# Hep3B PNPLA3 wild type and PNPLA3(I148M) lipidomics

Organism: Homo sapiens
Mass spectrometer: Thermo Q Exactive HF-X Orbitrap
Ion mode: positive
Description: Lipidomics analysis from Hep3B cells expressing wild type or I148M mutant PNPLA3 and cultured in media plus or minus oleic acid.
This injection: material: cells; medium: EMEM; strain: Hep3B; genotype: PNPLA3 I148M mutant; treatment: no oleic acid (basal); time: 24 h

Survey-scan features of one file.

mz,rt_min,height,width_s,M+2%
1000.8985,21.13,8.4e5,13,-
912.8389,21.14,4.4e6,5,-
944.8569,21.14,4.0e6,11,-
897.9222,21.14,3.1e6,5,-
482.4048,21.14,1.4e6,60,-
703.6547,21.14,1.0e6,20,-
282.2786,21.14,9.9e5,7,-
1796.5835,21.16,4.7e6,3,91
945.8623,21.16,4.1e6,4,-
226.2101,21.16,2.3e6,5,-
888.8054,21.16,1.4e6,6,-
1770.5684,21.17,4.4e6,4,89
226.2035,21.17,2.8e6,6,-
896.9288,21.17,2.7e6,5,-
226.4545,21.17,1.3e6,5,-
226.3313,21.17,9.4e5,3,-
614.4835,21.19,2.0e6,241,-
302.7905,21.19,1.7e6,11,-
886.4832,21.20,5.9e6,5,-
871.2487,21.20,5.7e6,5,-
872.2406,21.20,3.4e6,4,-
921.8669,21.20,2.2e6,6,-
861.7898,21.20,2.0e6,4,-
537.5346,21.20,9.7e5,21,-
899.7449,21.22,6.6e6,6,-
1744.5602,21.22,5.8e6,4,89
219.6998,21.22,3.5e6,5,-
887.4982,21.22,3.1e6,6,-
219.7064,21.22,2.7e6,5,-
214.3852,21.23,4.5e6,5,-
640.6030,21.23,3.2e6,8,-
1886.7440,21.23,2.4e6,9,-
219.9569,21.23,1.9e6,4,-
219.9508,21.23,1.8e6,4,-
1527.3994,21.23,1.6e6,8,-
549.4864,21.23,8.8e5,7,-
1475.3686,21.25,5.7e6,4,74
496.4206,21.25,9.3e5,230,-
1718.5446,21.26,2.9e6,4,-
213.1960,21.26,2.6e6,4,-
